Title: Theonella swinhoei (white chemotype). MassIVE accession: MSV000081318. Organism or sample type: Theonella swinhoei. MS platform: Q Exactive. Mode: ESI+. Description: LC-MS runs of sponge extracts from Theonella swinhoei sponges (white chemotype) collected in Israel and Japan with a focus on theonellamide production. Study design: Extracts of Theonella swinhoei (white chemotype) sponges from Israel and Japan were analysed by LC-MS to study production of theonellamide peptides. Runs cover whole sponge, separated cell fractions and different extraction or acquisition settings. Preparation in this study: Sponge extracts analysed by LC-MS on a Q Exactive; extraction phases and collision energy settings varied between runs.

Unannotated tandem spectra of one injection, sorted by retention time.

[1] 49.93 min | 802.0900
- 549.4871 (9)
- 523.4713 (18)
- 414.2690 (27)
- 413.2658 (90)
- 384.2434 (8)
- 369.3358 (25)
- 359.0277 (21)
- 355.0702 (12)
- 341.3602 (23)
- 340.3571 (100)
- 313.2731 (9)
- 309.2784 (9)
- 308.2673 (10)
- 307.2629 (47)
- 301.1407 (18)
- 299.0617 (16)
- 291.2162 (11)
- 285.2421 (9)
- 264.2684 (15)
- 233.1744 (34)
- 227.2000 (13)
- 225.0423 (8)

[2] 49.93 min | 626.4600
- 626.4666 (27)
- 453.4144 (10)
- 452.4099 (21)
- 359.0290 (9)
- 355.0696 (21)
- 341.3603 (36)
- 340.3569 (95)
- 299.0603 (16)
- 291.2166 (9)
- 290.2842 (26)
- 285.0090 (16)
- 278.2836 (43)
- 276.2680 (11)
- 264.2682 (28)
- 233.1743 (33)
- 227.2004 (100)
- 176.1361 (10)
- 175.1329 (89)
- 159.1377 (9)
- 157.1223 (40)
- 149.0232 (20)
- 133.0860 (15)

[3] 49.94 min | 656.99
- 621.4136 (8)
- 578.5103 (10)
- 577.4996 (19)
- 576.4966 (43)
- 505.3334 (8)
- 431.2355 (7)
- 430.2361 (26)
- 429.2328 (66)
- 417.1509 (8)
- 416.1470 (24)
- 307.2628 (12)
- 291.2160 (9)
- 288.2682 (9)
- 278.2839 (10)
- 276.2685 (17)
- 264.2683 (27)
- 233.1746 (45)
- 227.2004 (26)
- 176.1361 (9)
- 175.1329 (100)
- 159.1380 (9)
- 157.1222 (41)

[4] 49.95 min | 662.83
- 531.4941 (4)
- 530.4931 (7)
- 495.2664 (4)
- 376.2512 (4)
- 340.3569 (5)
- 307.2625 (4)
- 291.2870 (17)
- 290.2838 (84)
- 283.2626 (9)
- 279.2873 (18)
- 278.2838 (100)
- 277.2719 (7)
- 276.2684 (34)
- 265.2718 (11)
- 264.2682 (60)
- 255.2321 (4)
- 250.2526 (7)
- 233.1743 (13)
- 227.2004 (46)
- 175.1329 (29)
- 171.1378 (5)
- 157.1223 (10)

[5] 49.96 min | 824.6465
- 256.2349 (16)
- 255.2316 (97)
- 228.2039 (15)
- 227.2003 (100)

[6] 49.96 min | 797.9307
- 795.5406 (35)
- 737.5031 (14)
- 679.4597 (17)
- 537.5473 (17)
- 537.4763 (30)
- 536.5403 (49)
- 523.4711 (20)
- 413.2656 (75)
- 409.3281 (25)
- 369.3365 (17)
- 359.0283 (18)
- 340.3576 (16)
- 327.2890 (44)
- 307.2627 (46)
- 301.1401 (16)
- 285.2422 (42)
- 233.1745 (57)
- 228.2038 (18)
- 227.2003 (89)
- 184.0731 (14)
- 175.1329 (100)
- 167.0339 (81)

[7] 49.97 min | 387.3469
- 133.0861 (7)
- 129.0549 (14)
- 123.1171 (14)
- 111.1171 (11)
- 111.0444 (9)
- 109.1015 (32)
- 101.0601 (6)
- 97.1017 (27)
- 96.0893 (5)
- 95.0861 (66)
- 89.0603 (22)
- 86.1050 (6)
- 85.1018 (65)
- 83.0861 (30)
- 81.0705 (43)
- 72.0896 (6)
- 71.0863 (94)
- 69.0706 (25)
- 67.0550 (24)
- 57.0707 (100)
- 57.0344 (9)
- 55.0551 (10)

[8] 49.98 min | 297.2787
- 271.2629 (10)
- 187.0753 (31)
- 163.1479 (11)
- 149.1325 (16)
- 139.1117 (11)
- 135.1168 (18)
- 125.0963 (12)
- 121.1014 (15)
- 111.1171 (23)
- 109.1015 (17)
- 107.0859 (10)
- 97.1016 (70)
- 95.0860 (32)
- 89.0603 (16)
- 85.1017 (36)
- 83.0861 (73)
- 81.0705 (27)
- 71.0863 (64)
- 69.0706 (80)
- 67.0550 (12)
- 57.0707 (100)
- 55.0551 (30)

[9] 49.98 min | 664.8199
- 532.5081 (3)
- 376.2512 (3)
- 340.3570 (5)
- 291.2870 (6)
- 290.2837 (20)
- 279.2871 (22)
- 278.2838 (100)
- 276.2685 (5)
- 265.2717 (6)
- 264.2683 (29)
- 233.1744 (4)
- 227.2004 (12)
- 175.1328 (8)
- 157.1222 (4)

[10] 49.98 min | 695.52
- 621.4178 (5)
- 563.3760 (5)
- 525.4783 (8)
- 524.4750 (45)
- 523.4719 (100)
- 511.2607 (6)
- 505.3341 (5)
- 447.2917 (6)
- 340.3570 (6)
- 307.2625 (6)
- 300.2608 (4)
- 299.2576 (18)
- 283.2841 (6)
- 282.2787 (9)
- 256.2349 (12)
- 255.2316 (64)
- 233.1746 (20)
- 227.2004 (17)
- 207.2107 (5)
- 175.1328 (40)
- 157.1223 (17)
- 151.1481 (8)

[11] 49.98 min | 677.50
- 675.4214 (5)
- 341.3601 (10)
- 340.3570 (100)
- 290.2838 (9)
- 282.2787 (4)
- 278.2838 (11)
- 276.2683 (7)
- 268.2632 (5)
- 264.2682 (7)
- 259.2416 (4)
- 255.2317 (8)
- 233.1746 (6)
- 227.2004 (5)
- 184.0733 (20)
- 175.1329 (13)
- 157.1223 (5)

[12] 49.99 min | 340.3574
- 340.3570 (100)
- 166.0676 (1)
- 123.1164 (1)
- 111.1169 (1)
- 100.0760 (1)
- 97.1016 (3)
- 95.0861 (1)
- 92.0441 (2)
- 83.0859 (2)
- 81.0703 (1)
- 74.0970 (10)
- 71.0864 (1)
- 69.0706 (2)
- 67.0547 (1)
- 57.0706 (2)
- 55.0551 (1)

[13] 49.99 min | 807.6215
- 256.2351 (17)
- 255.2317 (92)
- 228.2039 (14)
- 227.2005 (100)
- 95.0860 (4)
- 71.0862 (4)
- 59.0499 (5)
- 57.0707 (4)

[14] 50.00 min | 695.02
- 524.4755 (39)
- 523.4717 (100)
- 511.2592 (5)
- 341.3602 (5)
- 340.3562 (7)
- 307.2632 (5)
- 299.2573 (16)
- 283.2816 (6)
- 282.2787 (19)
- 278.2842 (5)
- 264.2676 (5)
- 256.2352 (15)
- 255.2315 (75)
- 233.1746 (24)
- 227.2001 (21)
- 207.2103 (6)
- 176.1363 (5)
- 175.1329 (44)
- 157.1222 (17)
- 151.1482 (8)
- 149.0232 (5)

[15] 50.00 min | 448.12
- 363.0231 (11)
- 362.0256 (29)
- 361.0258 (100)
- 360.0284 (99)
- 359.0281 (42)
- 344.9940 (14)
- 343.9955 (15)
- 342.0172 (10)
- 326.9842 (13)
- 325.9863 (16)
- 324.9853 (7)
- 227.0401 (11)
- 226.0437 (14)
- 225.0425 (24)
- 169.0519 (16)
- 168.0553 (18)
- 167.0554 (52)
- 151.0410 (11)
- 150.0445 (15)
- 150.0267 (8)
- 149.0444 (51)
- 149.0234 (90)

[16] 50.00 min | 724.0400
- 552.5072 (6)
- 551.5022 (11)
- 538.4894 (8)
- 537.4874 (100)
- 536.4750 (17)
- 535.4717 (41)
- 505.3331 (5)
- 447.2910 (5)
- 369.3349 (5)
- 356.2107 (5)
- 340.3570 (8)
- 338.3403 (5)
- 314.2766 (5)
- 313.2733 (28)
- 307.2634 (8)
- 299.2578 (13)
- 233.1745 (16)
- 227.2004 (6)
- 184.0733 (5)
- 175.1329 (34)
- 157.1222 (13)
- 151.1483 (5)

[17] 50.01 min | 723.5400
- 552.5067 (14)
- 551.5022 (32)
- 549.4840 (10)
- 538.4912 (23)
- 537.4874 (55)
- 536.4749 (39)
- 535.4720 (100)
- 340.3566 (20)
- 338.3414 (10)
- 314.2765 (13)
- 313.2735 (57)
- 311.2582 (10)
- 307.2621 (21)
- 299.2564 (16)
- 278.2838 (12)
- 233.1747 (44)
- 227.1998 (16)
- 199.1692 (14)
- 184.0732 (10)
- 175.1329 (80)
- 157.1222 (43)
- 151.1481 (9)

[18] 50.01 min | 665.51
- 376.2516 (3)
- 291.2872 (4)
- 290.2837 (15)
- 279.2872 (23)
- 278.2839 (100)
- 265.2718 (5)
- 264.2682 (26)
- 227.2003 (6)
- 175.1329 (5)

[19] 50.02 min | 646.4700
- 291.2872 (7)
- 290.2838 (29)
- 278.2839 (100)
- 276.2687 (6)
- 264.2683 (27)
- 227.2003 (4)
- 175.1329 (4)

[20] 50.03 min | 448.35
- 363.0239 (10)
- 362.0263 (26)
- 361.0259 (85)
- 360.0285 (78)
- 359.0278 (31)
- 344.9939 (13)
- 343.9954 (12)
- 343.0147 (7)
- 342.0179 (8)
- 326.9835 (12)
- 325.9865 (12)
- 227.0404 (9)
- 226.0434 (12)
- 225.0426 (20)
- 169.0517 (12)
- 168.0556 (16)
- 167.0555 (48)
- 151.0412 (10)
- 150.0447 (13)
- 150.0268 (10)
- 149.0444 (42)
- 149.0234 (100)

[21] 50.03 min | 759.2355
- 737.4999 (14)
- 679.4597 (13)
- 621.4162 (13)
- 585.4303 (16)
- 573.4298 (16)
- 563.3782 (13)
- 505.3343 (13)
- 359.0279 (19)
- 355.0698 (14)
- 351.1956 (31)
- 349.2166 (13)
- 341.3604 (17)
- 340.3568 (70)
- 340.2888 (13)
- 307.2629 (35)
- 299.0612 (27)
- 291.2166 (13)
- 233.1747 (49)
- 227.2003 (40)
- 184.0734 (28)
- 175.1329 (100)
- 157.1223 (34)

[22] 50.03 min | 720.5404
- 679.4600 (14)
- 621.4168 (12)
- 563.3773 (12)
- 549.4883 (19)
- 537.4879 (14)
- 505.3356 (10)
- 447.2921 (10)
- 340.3569 (20)
- 325.2730 (13)
- 313.2730 (15)
- 307.2626 (19)
- 299.2573 (14)
- 291.2137 (12)
- 278.2840 (20)
- 269.2474 (10)
- 233.1746 (50)
- 227.2003 (11)
- 184.0733 (13)
- 176.1363 (9)
- 175.1329 (100)
- 159.1381 (9)
- 157.1223 (38)

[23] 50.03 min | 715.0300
- 659.3171 (10)
- 658.3148 (19)
- 525.4778 (20)
- 524.4755 (80)
- 523.4720 (100)
- 521.3040 (33)
- 520.3005 (84)
- 505.2721 (7)
- 504.2683 (11)
- 464.2383 (12)
- 331.0814 (7)
- 307.2625 (21)
- 301.1253 (7)
- 299.2578 (11)
- 299.1102 (9)
- 233.1747 (25)
- 227.2004 (33)
- 199.1693 (19)
- 195.0837 (19)
- 195.0029 (14)
- 175.1329 (53)
- 157.1222 (19)

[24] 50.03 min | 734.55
- 547.4729 (18)
- 522.3016 (11)
- 521.3041 (25)
- 520.3008 (52)
- 342.3633 (17)
- 341.3604 (39)
- 340.3571 (45)
- 328.2844 (27)
- 325.2732 (52)
- 314.2758 (11)
- 313.2733 (67)
- 309.2780 (19)
- 307.2624 (22)
- 291.2172 (14)
- 283.2624 (15)
- 278.2836 (14)
- 233.1746 (45)
- 227.2003 (60)
- 184.0733 (28)
- 175.1329 (100)
- 171.1379 (14)
- 157.1223 (40)

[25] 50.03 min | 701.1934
- 679.4582 (12)
- 563.3748 (11)
- 505.3350 (10)
- 476.3584 (12)
- 360.0281 (15)
- 359.0281 (51)
- 356.0703 (14)
- 355.0695 (52)
- 340.3569 (18)
- 312.3261 (13)
- 307.2627 (24)
- 299.0613 (39)
- 291.2163 (12)
- 285.0092 (43)
- 233.1745 (53)
- 227.2006 (21)
- 225.0426 (17)
- 223.0634 (17)
- 184.0732 (12)
- 175.1329 (100)
- 157.1222 (36)
- 149.0233 (19)

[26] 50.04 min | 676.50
- 341.3611 (12)
- 340.3571 (86)
- 307.2629 (7)
- 291.2865 (6)
- 290.2839 (37)
- 282.2784 (10)
- 279.2881 (10)
- 278.2840 (46)
- 277.2709 (6)
- 276.2682 (33)
- 268.2633 (18)
- 265.2708 (7)
- 264.2683 (38)
- 256.2345 (10)
- 255.2315 (76)
- 241.2163 (10)
- 233.1745 (17)
- 227.2003 (25)
- 187.1116 (10)
- 184.0733 (100)
- 175.1329 (42)
- 157.1222 (16)

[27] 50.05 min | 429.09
- 359.0283 (5)
- 244.1412 (4)
- 243.1378 (19)
- 188.0786 (16)
- 187.0754 (100)
- 165.0910 (6)
- 109.1016 (3)
- 95.0861 (4)

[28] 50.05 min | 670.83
- 591.5154 (39)
- 590.5116 (83)
- 385.2942 (49)
- 367.2839 (20)
- 359.0275 (20)
- 357.0671 (19)
- 356.0703 (29)
- 355.0695 (73)
- 300.0623 (16)
- 299.0615 (56)
- 287.0074 (19)
- 286.0092 (26)
- 285.0091 (80)
- 268.9778 (13)
- 240.2406 (19)
- 239.2366 (100)
- 233.1742 (18)
- 227.2005 (40)
- 225.0424 (17)
- 223.0632 (15)
- 175.1329 (40)
- 157.1223 (15)

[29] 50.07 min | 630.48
- 361.0255 (4)
- 357.0678 (7)
- 356.0701 (4)
- 355.0695 (4)
- 309.2783 (10)
- 301.0590 (6)
- 299.0610 (4)
- 290.2838 (7)
- 287.0061 (6)
- 285.0087 (5)
- 279.2873 (20)
- 278.2839 (100)
- 276.2682 (3)
- 265.2718 (7)
- 264.2682 (44)
- 233.1746 (9)
- 228.2034 (3)
- 227.2004 (15)
- 175.1328 (22)
- 171.1380 (8)
- 157.1223 (8)
- 149.0232 (4)

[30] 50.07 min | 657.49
- 621.4154 (7)
- 578.5099 (9)
- 576.4962 (10)
- 505.3351 (7)
- 447.2910 (8)
- 430.2365 (6)
- 429.2332 (16)
- 367.2681 (6)
- 307.2624 (12)
- 291.2160 (8)
- 290.2843 (7)
- 288.2686 (8)
- 278.2846 (7)
- 276.2683 (43)
- 264.2683 (14)
- 251.1844 (6)
- 233.1745 (49)
- 227.2005 (28)
- 176.1362 (11)
- 175.1329 (100)
- 159.1380 (9)
- 157.1223 (42)
